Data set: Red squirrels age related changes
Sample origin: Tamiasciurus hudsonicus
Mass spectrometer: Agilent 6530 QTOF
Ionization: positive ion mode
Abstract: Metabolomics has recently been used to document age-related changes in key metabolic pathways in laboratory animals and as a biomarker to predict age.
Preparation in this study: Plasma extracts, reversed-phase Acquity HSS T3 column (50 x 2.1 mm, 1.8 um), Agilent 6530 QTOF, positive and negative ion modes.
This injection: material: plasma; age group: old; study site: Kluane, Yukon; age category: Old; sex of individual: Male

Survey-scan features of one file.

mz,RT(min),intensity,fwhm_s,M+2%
239.127,9.51,4.9e3,4,-
181.085,9.52,5.3e3,8,-
481.262,9.57,1.7e4,4,6
459.280,9.57,5.1e3,3,-
476.307,9.58,7.7e3,4,-
237.112,9.64,3.3e3,5,-
169.087,9.66,1.4e4,5,-
151.076,9.66,7.1e3,5,-
187.097,9.66,7.4e3,5,-
538.244,9.67,5.8e3,5,-
530.917,9.67,5.5e3,4,-
123.081,9.67,3.3e3,5,-
543.567,9.68,3.0e3,4,-
269.172,9.69,5.7e3,4,-
174.149,9.69,4.8e3,6,-
199.095,9.71,1.2e4,6,-
128.548,9.71,5.5e3,5,-
509.883,9.72,6.4e3,5,-
504.561,9.73,9.2e3,4,-
756.339,9.73,6.5e3,4,-
497.235,9.73,6.3e3,5,-
299.129,9.73,5.1e3,5,-
515.178,9.73,5.1e3,5,-
254.079,9.76,5.1e3,5,-
213.109,9.76,3.2e3,5,-
232.096,9.77,7.2e3,5,-
203.066,9.79,8.4e3,6,-
184.989,9.79,3.0e3,8,-
269.140,9.82,4.6e3,4,-
241.105,9.85,3.1e3,8,-
559.178,9.86,2.9e3,5,12
922.010,9.89,1.0e4,1178,-
195.102,9.92,3.8e3,5,-
210.111,9.93,4.8e3,5,-
186.149,10.04,1.3e4,5,-
199.128,10.07,8.5e3,6,-
313.197,10.11,3.6e3,3,-
143.960,10.20,3.9e3,126,-
525.288,10.21,1.4e4,4,7
520.333,10.21,6.4e3,5,6
520.335,10.22,6.1e3,5,7
503.306,10.22,4.9e3,4,-
107.070,10.24,1.2e4,5,-
89.060,10.24,6.1e3,6,-
374.255,10.26,3.3e3,5,-
207.159,10.27,5.6e3,7,-
197.080,10.28,8.5e3,4,-
203.110,10.29,7.8e3,5,-
195.101,10.31,5.7e3,5,-
253.108,10.36,8.5e3,4,-
630.814,10.37,7.5e3,5,-
207.159,10.39,8.3e3,5,-
131.107,10.39,4.1e3,5,-
539.283,10.39,3.2e3,5,-
267.122,10.41,9.2e3,5,-
297.132,10.46,4.2e3,4,-
269.137,10.49,3.2e3,6,-
207.159,10.53,6.8e3,5,-
73.066,10.53,3.1e3,5,-
131.106,10.54,3.5e3,5,-
285.131,10.56,1.0e4,5,-
245.138,10.56,5.1e3,5,-
532.747,10.57,3.4e3,4,-
212.069,10.60,1.8e4,6,-
172.076,10.60,1.0e4,6,-
189.079,10.60,5.2e3,6,-
130.066,10.61,2.1e4,6,-
341.219,10.63,6.7e3,7,-
133.101,10.63,5.9e3,5,-
187.133,10.64,1.3e4,5,-
210.112,10.64,3.3e3,6,-
142.563,10.65,5.3e3,5,-
188.132,10.65,4.0e3,6,-
289.097,10.65,3.1e3,6,-
151.111,10.66,7.6e3,5,-
205.143,10.66,3.1e3,6,-
255.125,10.69,3.3e3,5,-
297.169,10.70,5.9e3,4,-
295.152,10.70,4.6e3,5,-
257.059,10.71,5.8e3,5,-
273.169,10.71,3.4e3,7,-
529.080,10.71,3.1e3,5,24
281.120,10.71,7.6e3,5,-
248.053,10.71,3.3e3,5,-
513.113,10.71,3.3e3,5,-
569.315,10.79,9.7e3,4,7
564.359,10.79,5.2e3,4,-
547.333,10.79,4.5e3,4,-
296.154,10.79,4.0e3,5,-
233.079,10.81,1.0e4,5,-
274.201,10.81,3.3e3,3,-
83.050,10.82,4.9e3,5,-
179.105,10.83,1.1e4,5,-
392.704,10.84,1.5e4,5,-
171.148,10.84,4.4e3,6,-
301.162,10.84,3.0e3,9,-
283.152,10.86,5.5e3,5,-
337.126,10.86,5.3e3,7,-
247.095,10.87,7.9e3,5,-
337.129,10.87,4.5e3,7,-
315.144,10.87,3.8e3,5,-
126.977,10.88,5.9e3,120,-
213.147,10.93,4.6e3,4,-
271.153,10.94,7.5e3,5,-
283.052,10.94,3.8e3,4,-
203.128,10.94,3.6e3,5,-
189.112,10.95,1.6e4,7,-
206.139,10.95,9.6e3,6,-
227.062,10.95,7.1e3,7,-
284.058,10.95,7.1e3,6,-
421.181,10.95,5.8e3,4,15
97.102,10.95,4.7e3,6,-
268.087,10.95,4.6e3,6,-
233.076,10.95,4.3e3,5,-
603.270,10.95,3.7e3,4,-
125.542,10.95,3.6e3,5,-
245.096,10.95,3.2e3,4,-
125.096,10.96,1.3e4,6,-
134.547,10.96,9.9e3,5,-
415.166,10.96,6.0e3,5,6
233.078,10.96,4.6e3,7,-
208.087,10.96,3.0e3,4,-
153.092,10.96,3.8e3,5,-
374.254,11.00,3.3e3,5,-
662.924,11.01,3.0e3,5,-
663.123,11.01,3.4e3,4,-
230.050,11.03,6.8e3,6,-
246.022,11.04,1.3e4,6,-
189.022,11.04,9.1e3,6,-
195.040,11.04,6.7e3,4,-
339.091,11.04,6.3e3,5,-
236.016,11.04,6.0e3,7,-
277.040,11.04,4.7e3,7,-
357.132,11.04,4.2e3,4,-
253.066,11.05,5.8e3,7,-
235.028,11.05,5.3e3,6,-
115.529,11.05,5.3e3,6,-
173.057,11.06,3.3e3,4,-
247.154,11.12,3.0e3,6,-
269.137,11.13,1.4e4,5,-
251.126,11.13,6.5e3,5,-
229.144,11.13,6.3e3,6,-
218.139,11.13,4.0e3,7,-
211.133,11.14,7.5e3,4,-
224.105,11.14,3.0e3,3,-
201.112,11.15,8.8e3,8,-
141.127,11.22,3.4e3,6,-
383.169,11.23,5.2e3,5,-
151.110,11.23,3.1e3,6,-
187.133,11.24,7.9e3,6,-
151.051,11.24,5.5e3,6,12
142.563,11.24,4.9e3,6,-
209.096,11.25,1.6e4,6,-
155.107,11.26,8.3e3,8,-
109.101,11.27,3.0e3,9,-
195.100,11.28,1.2e4,8,-
717.822,11.28,4.3e3,5,-
217.048,11.31,1.5e4,5,-
163.040,11.31,7.1e3,5,-
613.342,11.31,5.6e3,5,12
318.167,11.31,4.4e3,4,-
143.960,11.31,4.0e3,57,-
608.386,11.32,3.2e3,4,-
667.299,11.36,1.4e4,5,-
678.289,11.36,5.6e3,5,-
213.149,11.38,1.4e4,11,-
302.196,11.38,4.8e3,5,-
333.099,11.38,4.8e3,11,-
355.082,11.38,4.3e3,11,-
383.171,11.38,3.0e3,5,-
253.142,11.39,6.4e3,11,-
349.065,11.39,4.8e3,12,11
269.137,11.45,3.5e3,7,-
209.114,11.48,3.8e3,6,-
229.141,11.51,6.0e3,6,-
197.115,11.57,6.1e3,6,-
157.122,11.57,4.6e3,6,-
139.111,11.57,4.1e3,6,-
209.117,11.58,4.7e3,5,-
267.123,11.58,4.6e3,5,-
201.111,11.61,3.4e3,6,-
225.113,11.61,2.9e3,11,-
184.992,11.63,3.7e3,53,-
255.157,11.65,4.2e3,5,-
315.195,11.66,4.9e3,6,-
549.233,11.66,3.4e3,6,-
831.317,11.67,1.0e4,5,-
802.331,11.67,1.0e4,7,-
853.299,11.67,7.2e3,6,-
842.307,11.67,6.9e3,6,-
850.291,11.67,6.9e3,6,-
858.277,11.67,4.8e3,7,-
369.154,11.70,4.4e3,6,-
313.163,11.70,4.4e3,5,-
131.050,11.71,3.7e3,6,-
267.122,11.73,8.3e3,5,-
211.096,11.73,7.4e3,7,-
171.103,11.73,3.8e3,6,-
383.172,11.76,4.2e3,4,-
295.154,11.76,3.0e3,7,-
